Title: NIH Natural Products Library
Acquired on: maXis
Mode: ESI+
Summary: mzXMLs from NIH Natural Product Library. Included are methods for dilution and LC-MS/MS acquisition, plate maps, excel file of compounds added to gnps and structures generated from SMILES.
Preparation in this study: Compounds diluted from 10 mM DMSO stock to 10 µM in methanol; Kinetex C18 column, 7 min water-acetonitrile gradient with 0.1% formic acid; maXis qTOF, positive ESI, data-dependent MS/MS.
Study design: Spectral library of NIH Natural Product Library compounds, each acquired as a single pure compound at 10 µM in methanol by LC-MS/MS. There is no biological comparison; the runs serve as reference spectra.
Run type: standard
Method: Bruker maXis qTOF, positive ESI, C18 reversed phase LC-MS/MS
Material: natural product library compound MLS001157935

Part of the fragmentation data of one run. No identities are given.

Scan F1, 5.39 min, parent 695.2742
# big peaks [> 20 %]
437.193; 438.197
# mid-size peaks [5–20 %]
175.918; 230.943; 254.944; 288.920; 303.127; 309.968; 324.792; 326.918; 341.961; 360.868; 372.949; 427.018; 436.040; 439.197; 440.740; 553.552; 693.465
# small peaks [≤ 5 %]
275.913; 278.960; 349.098; 371.176; 371.226; 372.173; 415.990; 440.853; 592.209

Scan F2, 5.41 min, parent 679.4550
# big peaks [> 20 %]
302.898; 330.194; 425.830; 437.192; 511.183; 666.129; 677.443; 679.458
# mid-size peaks [5–20 %]
132.987; 253.025; 288.163; 292.892; 297.196; 325.847; 369.081; 396.035; 417.827; 438.204; 445.067; 468.840; 546.187; 553.092; 603.314; 616.269; 643.345; 674.870; 677.105; 677.561

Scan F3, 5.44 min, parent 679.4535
# big peaks [> 20 %]
162.994; 187.038; 288.978; 292.851; 307.125; 327.995; 380.083; 380.754; 432.775; 437.200; 444.673; 454.934; 470.924; 497.928; 527.914; 572.127; 592.132; 631.541; 677.447; 679.452
# mid-size peaks [5–20 %]
220.933; 361.209; 444.434; 509.726; 522.586; 549.920; 578.783; 676.417

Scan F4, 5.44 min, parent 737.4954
# big peaks [> 20 %]
158.964; 161.021; 365.024; 470.561; 484.794; 493.006; 506.872; 679.495; 737.499
# mid-size peaks [5–20 %]
256.867; 319.266; 323.842; 422.077; 429.180; 443.247; 456.834; 460.769; 479.279; 482.850; 495.785; 523.105; 565.132; 594.105; 623.797; 629.292; 676.753; 677.535; 689.383

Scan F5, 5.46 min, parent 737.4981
# big peaks [> 20 %]
737.501
# mid-size peaks [5–20 %]
198.965; 305.846; 337.102; 361.875; 363.903; 366.017; 413.950; 436.056; 436.148; 438.904; 447.287; 453.797; 458.759; 462.090; 473.155; 480.814; 539.727; 541.902; 563.586; 594.570; 609.774; 618.410; 619.668; 628.678; 629.502; 645.093; 681.291

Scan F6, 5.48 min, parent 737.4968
# big peaks [> 20 %]
737.502
# mid-size peaks [5–20 %]
419.264; 482.422; 520.886; 681.255
# small peaks [≤ 5 %]
252.924; 305.882; 339.184; 341.200; 369.900; 409.122; 415.868; 418.161; 419.158; 421.202; 431.931; 433.898; 520.600; 537.012; 543.809; 554.283; 565.132; 638.508; 649.976; 695.233; 702.990; 707.806; 735.273

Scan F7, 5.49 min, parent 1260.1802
# big peaks [> 20 %]
339.195; 340.198
# mid-size peaks [5–20 %]
135.923; 139.849; 149.832; 254.735; 262.983; 267.938; 272.778; 276.916; 293.056; 304.668; 317.927; 339.027; 340.153; 340.865; 341.204; 548.796; 572.204; 587.111; 596.704; 688.814; 740.019; 823.119; 842.984; 883.097; 943.974; 1121.284

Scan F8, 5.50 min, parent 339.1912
# big peaks [> 20 %]
104.062; 106.984; 122.992; 158.924; 174.067; 202.123; 207.056; 240.915; 255.170; 314.134; 326.200; 336.102; 339.190
# mid-size peaks [5–20 %]
241.159

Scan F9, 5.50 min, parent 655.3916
# big peaks [> 20 %]
339.194; 340.197
# mid-size peaks [5–20 %]
341.198
# small peaks [≤ 5 %]
167.959; 227.064; 233.108; 238.881; 259.153; 270.279; 288.711; 303.228; 308.911; 310.876; 333.065; 333.410; 338.262; 338.913; 339.027; 339.241; 442.493; 467.002; 470.117; 596.120

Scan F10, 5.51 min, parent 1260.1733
# big peaks [> 20 %]
339.194; 340.197
# mid-size peaks [5–20 %]
107.964; 229.883; 267.264; 294.216; 341.200; 411.327; 643.886; 943.979; 1133.963
# small peaks [≤ 5 %]
219.215; 280.802; 291.185; 292.310; 294.861; 317.349; 338.866; 339.144; 430.072; 448.846; 791.924; 793.274; 811.212; 816.486; 869.775; 965.040; 1018.818

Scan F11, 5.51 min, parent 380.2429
# big peaks [> 20 %]
176.121; 188.916; 205.019; 213.047; 232.058; 283.094; 320.156; 342.186; 350.166
# mid-size peaks [5–20 %]
249.836

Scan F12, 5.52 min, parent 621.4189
# big peaks [> 20 %]
158.901; 186.128; 216.890; 221.126; 299.986; 302.137; 304.178; 307.213; 311.115; 323.219; 333.698; 339.203; 401.170; 438.200; 506.801; 537.031; 548.311; 556.108; 565.132; 566.103; 573.133; 604.019; 619.416; 619.634; 621.422
# mid-size peaks [5–20 %]
223.099; 226.989; 533.641

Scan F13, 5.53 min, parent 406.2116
# big peaks [> 20 %]
121.065; 128.048; 146.060; 173.072; 174.055; 223.125; 241.134
# mid-size peaks [5–20 %]
106.048; 122.071; 127.826; 129.059; 130.036; 135.003; 145.056; 147.070; 155.051; 156.046; 157.053; 175.053; 179.031; 185.070; 202.006; 208.100; 226.258; 236.160; 241.095; 242.139; 361.084

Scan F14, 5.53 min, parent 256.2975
# big peaks [> 20 %]
107.085; 130.973; 198.918; 200.020; 221.976; 234.947; 256.300

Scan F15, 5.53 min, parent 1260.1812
# big peaks [> 20 %]
180.060; 259.022; 278.219; 339.194; 340.205; 341.220; 342.797; 429.197; 437.194; 438.170; 438.233; 478.831; 520.268; 540.754; 668.047; 689.817; 806.083; 832.895; 835.792; 864.658; 920.715; 956.642; 957.024; 958.330; 996.936; 1013.684; 1065.395; 1243.683

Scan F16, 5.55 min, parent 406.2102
# big peaks [> 20 %]
121.066; 122.070; 128.050; 146.059; 156.045; 173.070; 223.123; 241.134
# mid-size peaks [5–20 %]
104.851; 113.968; 124.129; 147.063; 155.063; 172.950; 174.058; 183.013; 195.107; 208.094; 221.120; 224.133; 242.136; 264.163; 340.148
# small peaks [≤ 5 %]
116.036; 130.072; 131.085; 175.064; 225.133

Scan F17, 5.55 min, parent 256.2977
# big peaks [> 20 %]
133.068; 213.056; 256.302
# mid-size peaks [5–20 %]
216.925; 233.886

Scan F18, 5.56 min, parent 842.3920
# big peaks [> 20 %]
133.981; 218.950; 244.254; 255.150; 303.089; 303.186; 330.922; 339.115; 391.828; 394.868; 428.196; 428.434; 428.467; 429.193; 437.192; 437.218; 438.198; 444.182; 488.887; 522.882; 524.704; 544.751; 580.110; 648.733; 686.715; 730.279; 765.085; 776.113

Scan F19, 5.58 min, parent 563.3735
# big peaks [> 20 %]
244.039; 263.161; 361.239; 464.215; 469.970; 513.716; 536.367; 549.519; 563.372
# mid-size peaks [5–20 %]
196.913; 220.880; 281.292; 310.311; 337.095; 342.282; 343.225; 355.208; 395.976; 421.231; 437.971; 459.796; 466.211; 468.147; 480.125; 480.928; 483.108; 519.012; 561.457

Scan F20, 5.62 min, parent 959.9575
# big peaks [> 20 %]
128.956; 132.985; 226.950; 243.946; 343.140; 359.105; 387.918; 392.080; 393.832; 402.973; 421.072; 434.819; 437.196; 453.941; 483.856; 512.989; 534.142; 561.395; 562.759; 614.788; 624.777; 633.057; 655.120; 656.634; 677.789; 686.412; 706.921; 824.832

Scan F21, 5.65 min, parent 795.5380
# big peaks [> 20 %]
156.945; 158.966; 227.952; 393.820; 428.171; 530.844; 534.837; 607.054; 660.076; 795.538
# mid-size peaks [5–20 %]
292.889; 361.133; 416.814; 449.280; 491.897; 521.631; 562.367; 565.131; 625.379; 637.090; 646.104; 648.195; 654.896; 671.662; 673.082; 754.283; 793.334; 793.979

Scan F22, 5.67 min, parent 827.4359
# big peaks [> 20 %]
121.067; 144.083; 158.059; 172.078; 241.137; 257.166; 269.127; 273.143; 309.040; 361.050; 384.199; 415.191; 422.246; 423.237; 489.446
# mid-size peaks [5–20 %]
122.970; 174.080; 208.804; 257.135; 353.043; 465.115; 479.964; 561.202; 572.665; 598.182; 736.493; 756.690; 797.792

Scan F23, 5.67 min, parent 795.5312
# big peaks [> 20 %]
203.114; 221.028; 292.865; 332.121; 372.896; 435.031; 464.416; 550.186; 670.060; 707.239; 795.539
# mid-size peaks [5–20 %]
160.874; 207.988; 233.795; 361.194; 412.898; 457.898; 516.819; 554.128; 571.885; 600.643; 604.835; 640.849; 651.285; 688.088; 751.040; 758.048; 788.325

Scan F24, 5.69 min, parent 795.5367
# big peaks [> 20 %]
795.540
# mid-size peaks [5–20 %]
107.972; 133.091; 135.003; 151.868; 181.160; 240.862; 279.160; 285.924; 303.048; 305.144; 307.858; 323.172; 328.807; 336.167; 356.917; 430.014; 434.076; 435.089; 506.263; 510.882; 511.030; 523.414; 541.745; 565.099; 603.348; 724.830; 774.838

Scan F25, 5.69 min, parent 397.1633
# big peaks [> 20 %]
98.058; 114.114; 135.126; 151.038; 153.016; 161.099; 171.029; 175.111; 179.036; 179.079; 185.054; 187.041; 192.039; 193.064; 193.817; 212.072; 222.917; 245.063; 252.083; 264.062; 265.084; 266.091; 279.070; 282.087; 291.062; 296.106; 323.088; 324.099

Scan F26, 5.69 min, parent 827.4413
# big peaks [> 20 %]
121.065; 144.084; 167.072; 190.924; 223.911; 226.962; 241.131; 257.166; 258.170; 265.183; 269.122; 285.164; 343.240; 384.859; 393.209; 422.239; 423.254; 425.239; 438.187; 520.123; 549.299; 559.355; 563.156; 581.924; 640.970; 689.995; 818.016; 823.479

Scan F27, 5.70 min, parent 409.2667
# big peaks [> 20 %]
100.929; 132.078; 133.063; 140.965; 153.016; 156.950; 186.103; 202.952; 241.082; 265.011; 281.195; 282.108; 283.087; 283.111; 284.103; 287.117; 305.092; 319.939; 324.157; 325.854; 343.122; 366.151; 372.185; 377.244

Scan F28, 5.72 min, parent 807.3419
# big peaks [> 20 %]
187.071; 445.210; 470.000; 664.086; 807.352
# mid-size peaks [5–20 %]
285.090; 358.174; 373.095; 397.105; 441.137; 469.149; 476.786; 477.091; 477.198; 495.098; 506.832; 510.868; 514.166; 520.935; 523.819; 565.131; 565.240; 590.965; 607.986; 610.094; 631.491; 643.991; 764.000

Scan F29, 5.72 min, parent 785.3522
# big peaks [> 20 %]
162.938; 169.126; 198.161; 225.952; 241.085; 267.085; 283.097; 284.133; 295.093; 303.148; 319.042; 339.177; 340.156; 343.125; 370.946; 379.982; 390.167; 420.149; 425.132; 453.144; 586.893; 605.109; 610.821; 658.931; 670.935; 748.075
# mid-size peaks [5–20 %]
329.251; 461.893

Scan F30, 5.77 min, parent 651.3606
# big peaks [> 20 %]
337.176
# mid-size peaks [5–20 %]
177.118; 226.956; 299.238; 307.185; 311.128; 312.133; 315.193; 317.118; 325.161; 325.692; 338.187; 338.246; 339.186; 350.046; 356.199; 372.953; 400.858; 410.822; 431.939; 437.196; 461.256; 477.164; 491.747; 498.803; 519.782; 569.735; 619.767

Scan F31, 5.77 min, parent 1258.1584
# big peaks [> 20 %]
319.807; 337.178; 338.137; 338.182; 437.192; 483.202; 558.155
# mid-size peaks [5–20 %]
129.984; 277.098; 340.097; 353.151; 421.369; 437.162; 484.202; 507.127; 547.770; 598.021; 651.198; 664.112; 785.366; 802.098; 978.445; 987.175; 1001.043; 1028.840; 1043.389; 1188.912; 1195.826

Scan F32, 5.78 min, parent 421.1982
# big peaks [> 20 %]
123.045; 153.018; 179.035
# mid-size peaks [5–20 %]
137.022; 142.078; 151.041; 180.037; 187.111; 195.082
# small peaks [≤ 5 %]
119.053; 133.027; 133.065; 141.073; 152.043; 155.033; 155.085; 157.066; 157.102; 166.078; 169.099; 185.099; 188.117; 196.090; 201.057; 227.103; 273.087; 291.098

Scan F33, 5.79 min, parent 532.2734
# big peaks [> 20 %]
432.226; 433.231
# mid-size peaks [5–20 %]
149.056; 181.816; 204.825; 219.174; 229.153; 264.095; 266.172; 270.132; 271.754; 273.155; 302.089; 380.292; 384.137; 387.271; 409.947; 426.928; 432.109; 434.228; 435.217; 472.138; 484.202; 492.180
# small peaks [≤ 5 %]
241.088; 317.881; 402.781; 435.246

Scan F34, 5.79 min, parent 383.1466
# big peaks [> 20 %]
107.089; 111.046; 115.054; 122.990; 132.058; 143.050; 153.017; 154.027; 155.091; 156.090; 160.050; 165.023; 170.078; 175.076; 177.050; 179.035; 197.062; 199.013; 202.052; 223.173; 225.052; 230.058; 239.067; 257.081; 271.098; 312.137; 327.094; 328.075

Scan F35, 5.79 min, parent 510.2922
# big peaks [> 20 %]
121.065; 122.068; 132.081; 245.163
# mid-size peaks [5–20 %]
99.993; 115.053; 120.148; 130.064; 133.081; 133.833; 176.072; 241.979; 245.191; 251.179; 258.999; 273.167; 280.921; 291.066; 321.154; 336.820; 351.228; 371.130; 381.170; 387.193; 409.142; 457.127; 466.348
# small peaks [≤ 5 %]
257.780

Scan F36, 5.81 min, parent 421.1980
# big peaks [> 20 %]
123.043; 142.077; 153.019; 179.035
# mid-size peaks [5–20 %]
137.023; 142.819; 147.041; 151.037; 171.080; 175.112; 180.039; 183.123; 184.089; 185.116; 187.113; 195.080; 198.108; 201.054; 220.089; 221.096; 227.102; 250.070; 256.992; 292.100; 299.104; 355.133; 391.171
# small peaks [≤ 5 %]
96.033

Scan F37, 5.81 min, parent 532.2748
# big peaks [> 20 %]
432.225; 433.226
# mid-size peaks [5–20 %]
104.060; 123.056; 139.984; 154.061; 162.048; 164.066; 187.088; 222.021; 254.312; 254.938; 263.054; 272.857; 273.154; 278.213; 281.115; 293.168; 322.944; 343.133; 373.223; 382.391; 388.099; 409.464; 431.191; 434.238; 436.722; 465.165

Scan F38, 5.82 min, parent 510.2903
# big peaks [> 20 %]
114.096; 121.067; 131.076; 132.080
# mid-size peaks [5–20 %]
99.987; 117.063; 121.007; 121.094; 130.068; 160.075; 199.078; 217.903; 243.144; 245.166; 287.215; 289.151; 289.208; 293.189; 298.901; 314.854; 316.127; 361.803; 435.849; 507.338

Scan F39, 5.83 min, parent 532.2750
# big peaks [> 20 %]
150.974; 218.061; 220.951; 240.912; 295.199; 361.890; 374.138; 432.229; 433.234; 435.230; 529.227; 530.368
# mid-size peaks [5–20 %]
194.943; 237.127; 269.204; 299.059; 300.103; 341.420; 342.978; 343.158; 343.265; 350.971; 401.154; 414.951; 415.891; 416.185; 421.288; 434.227

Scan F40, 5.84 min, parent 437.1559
# big peaks [> 20 %]
163.040; 219.106; 241.084; 269.082; 270.080; 299.093
# mid-size peaks [5–20 %]
126.966; 129.173; 133.029; 149.063; 154.084; 155.088; 158.037; 159.927; 167.085; 173.095; 174.106; 206.129; 209.100; 213.105; 224.904; 237.090; 253.092; 255.106; 264.069; 300.094; 363.110; 377.139

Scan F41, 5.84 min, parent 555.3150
# big peaks [> 20 %]
99.078; 103.950; 166.826; 204.136; 220.951; 224.113; 233.088; 234.096; 280.905; 289.152; 290.163; 299.093; 307.160; 328.988; 333.112; 342.919; 344.136; 352.849; 376.035; 414.169; 470.117; 473.112; 483.117; 521.140; 541.157; 553.295
# mid-size peaks [5–20 %]
213.249

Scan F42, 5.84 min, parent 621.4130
# big peaks [> 20 %]
621.418
# mid-size peaks [5–20 %]
121.059; 129.989; 201.130; 237.833; 250.949; 265.037; 269.089; 270.080; 289.184; 299.102; 313.147; 353.073; 377.139; 384.785; 424.206; 426.044; 454.260; 475.904; 527.914; 546.611; 558.786; 579.128; 587.246; 610.286; 619.376
# small peaks [≤ 5 %]
357.873; 537.058

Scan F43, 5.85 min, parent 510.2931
# big peaks [> 20 %]
121.065; 122.066; 130.064; 132.078; 142.049; 163.043; 170.987; 205.803; 227.196; 235.145; 235.854; 245.169; 299.104; 319.085; 335.204; 338.917; 359.173; 392.861; 507.352
# mid-size peaks [5–20 %]
121.138; 177.885; 358.890; 367.142
# small peaks [≤ 5 %]
310.897

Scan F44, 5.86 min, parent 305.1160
# big peaks [> 20 %]
140.830; 161.023; 178.087; 187.098; 191.091; 215.085; 219.053; 237.102; 246.105; 248.085; 260.128; 277.113

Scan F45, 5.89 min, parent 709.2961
# big peaks [> 20 %]
255.102; 256.105; 269.080; 299.092; 311.164; 325.145; 355.155
# mid-size peaks [5–20 %]
163.041; 209.096; 225.090; 237.091; 240.078; 253.086; 255.066; 256.073; 257.104; 265.159; 267.067; 281.082; 293.154; 295.096; 296.145; 300.097; 310.122; 312.167; 326.149; 337.144; 356.158

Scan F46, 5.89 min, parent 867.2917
# big peaks [> 20 %]
453.131
# mid-size peaks [5–20 %]
163.036; 299.095; 454.133; 455.136
# small peaks [≤ 5 %]
377.130; 393.114; 394.106

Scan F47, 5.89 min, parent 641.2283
# big peaks [> 20 %]
163.040; 255.103; 269.082; 270.083; 287.092; 299.092
# mid-size peaks [5–20 %]
126.912; 133.026; 136.167; 164.040; 189.044; 219.106; 233.153; 256.115; 272.216; 277.110; 294.157; 300.092; 301.100; 337.138; 338.151; 355.150; 381.108; 388.128; 429.127; 431.248; 453.136; 521.176

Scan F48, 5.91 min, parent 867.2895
# big peaks [> 20 %]
299.093; 328.147; 453.136; 454.137; 455.143
# mid-size peaks [5–20 %]
163.042; 223.021; 270.227; 271.111; 272.860; 287.073; 308.956; 309.110; 378.145; 394.116; 399.135; 428.014; 432.746; 437.170; 438.161; 589.278; 655.258; 664.399; 666.093; 676.986; 753.010; 765.932; 813.281

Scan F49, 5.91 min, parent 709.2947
# big peaks [> 20 %]
94.998; 105.023; 195.091; 225.088; 227.106; 231.106; 237.102; 253.084; 255.061; 255.103; 256.107; 267.098; 269.076; 278.096; 281.161; 293.154; 295.100; 298.048; 299.091; 300.023; 309.151; 311.169; 325.145; 337.137; 355.155; 356.151; 399.135; 707.524

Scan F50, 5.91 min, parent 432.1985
# big peaks [> 20 %]
163.038; 164.043; 195.082; 219.101; 239.108; 248.085; 255.063; 269.081; 279.069; 299.087
# mid-size peaks [5–20 %]
133.036; 149.060; 183.104; 184.094; 191.072; 220.995; 235.075; 237.133; 240.075; 241.085; 255.101; 267.062; 300.091; 302.116; 317.061; 340.152; 341.137; 393.110

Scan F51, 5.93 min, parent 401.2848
# big peaks [> 20 %]
105.043; 133.056; 134.999; 146.122; 150.070; 173.133; 254.985; 283.261; 284.263; 296.291; 401.286
# mid-size peaks [5–20 %]
133.097; 233.114
# small peaks [≤ 5 %]
278.893
